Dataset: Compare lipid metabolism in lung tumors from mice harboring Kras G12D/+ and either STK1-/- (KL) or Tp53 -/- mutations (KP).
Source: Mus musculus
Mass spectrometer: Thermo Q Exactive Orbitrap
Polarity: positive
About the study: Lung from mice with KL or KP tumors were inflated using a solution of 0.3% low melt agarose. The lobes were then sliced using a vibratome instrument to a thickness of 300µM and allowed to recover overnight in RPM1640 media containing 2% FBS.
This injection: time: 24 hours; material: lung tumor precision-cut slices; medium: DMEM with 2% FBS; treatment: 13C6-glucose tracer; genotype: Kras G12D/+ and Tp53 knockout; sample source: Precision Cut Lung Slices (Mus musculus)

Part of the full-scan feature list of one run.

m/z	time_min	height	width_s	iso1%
764.507	11.27	7.5e5	15	-
1002.848	11.27	7.3e5	13	70
920.644	11.27	6.5e5	5	84
620.566	11.28	7.0e6	6	51
809.605	11.28	4.0e6	5	45
735.572	11.28	1.4e6	6	-
531.547	11.28	9.8e5	4	-
797.564	11.28	7.3e5	7	-
645.545	11.28	6.5e5	4	-
794.554	11.28	5.0e6	6	50
903.810	11.28	3.0e6	63	64
971.789	11.28	2.2e6	26	-
785.561	11.28	1.8e6	5	-
799.585	11.28	1.3e6	4	-
614.571	11.28	8.7e5	9	-
832.570	11.29	4.3e6	10	-
789.574	11.29	2.4e6	10	61
787.569	11.29	2.0e6	5	-
952.832	11.29	1.9e6	52	64
727.575	11.29	1.9e6	5	-
978.849	11.29	1.8e6	27	66
887.006	11.29	1.7e6	5	94
786.564	11.29	1.6e6	5	-
828.553	11.29	1.5e6	5	48
1261.815	11.29	1.2e6	6	77
823.548	11.29	8.8e5	4	-
1651.092	11.29	6.8e5	12	96
782.551	11.30	5.8e6	5	-
835.580	11.30	3.1e6	13	50
699.546	11.30	3.0e6	5	-
649.401	11.30	1.5e6	4	48
1723.100	11.30	1.1e6	5	76
859.580	11.30	9.1e5	9	-
798.566	11.30	8.9e5	7	-
700.549	11.31	3.0e6	5	-
698.542	11.31	2.7e6	5	-
705.565	11.31	2.7e6	5	53
840.575	11.31	2.1e6	5	58
766.539	11.31	1.9e6	7	39
910.821	11.31	1.8e6	17	-
813.976	11.31	1.7e6	7	79
1675.100	11.31	1.2e6	6	88
844.614	11.31	1.0e6	5	54
846.594	11.31	1.0e6	5	48
796.587	11.31	9.1e5	8	-
1626.947	11.31	8.2e5	6	86
802.595	11.31	7.5e5	15	-
873.621	11.32	2.4e6	5	49
1699.101	11.32	1.5e6	5	92
915.820	11.32	1.1e6	18	-
709.578	11.32	9.1e5	5	-
745.548	11.32	8.0e5	17	-
1773.006	11.32	7.6e5	6	102
820.549	11.32	7.0e5	3	-
917.593	11.32	6.7e5	6	-
775.548	11.33	5.3e6	9	-
812.583	11.33	3.2e6	3	-
662.511	11.33	2.4e6	6	-
856.595	11.33	2.3e6	5	53
802.558	11.33	1.1e6	6	-
858.525	11.33	9.8e5	8	-
874.666	11.33	9.1e5	5	-
616.578	11.33	6.9e5	10	-
791.553	11.34	5.7e6	9	-
767.581	11.34	5.6e6	5	-
816.575	11.34	4.3e6	5	44
656.560	11.34	3.6e6	5	38
654.555	11.34	3.0e6	6	41
805.575	11.34	2.9e6	8	40
819.584	11.34	2.6e6	4	42
822.594	11.34	2.3e6	4	38
1026.693	11.34	1.2e6	5	78
778.557	11.34	9.5e5	4	-
739.501	11.34	8.8e5	4	-
814.980	11.34	7.9e5	5	-
1648.079	11.34	7.6e5	6	-
520.508	11.34	7.5e5	5	-
842.563	11.34	7.1e5	9	-
1489.086	11.34	6.8e5	4	-
1485.073	11.34	6.7e5	4	-
1626.087	11.34	6.5e5	7	-
716.522	11.35	6.0e6	6	39
798.595	11.35	5.8e6	8	44
762.564	11.35	5.7e6	6	-
746.591	11.35	3.5e6	7	-
913.580	11.35	3.3e6	6	-
933.617	11.35	2.7e6	6	65
769.586	11.35	2.5e6	8	26
799.547	11.35	1.9e6	5	45
719.532	11.35	1.9e6	4	41
795.584	11.35	1.9e6	7	-
970.719	11.35	6.6e5	7	-
916.590	11.35	1.8e6	5	-
776.520	11.35	6.7e5	5	-
653.550	11.36	6.9e6	6	-
930.606	11.36	5.6e6	6	-
747.595	11.36	3.2e6	8	-
1488.081	11.36	8.9e5	5	-
797.591	11.36	8.0e5	8	-
618.585	11.36	6.3e5	9	-
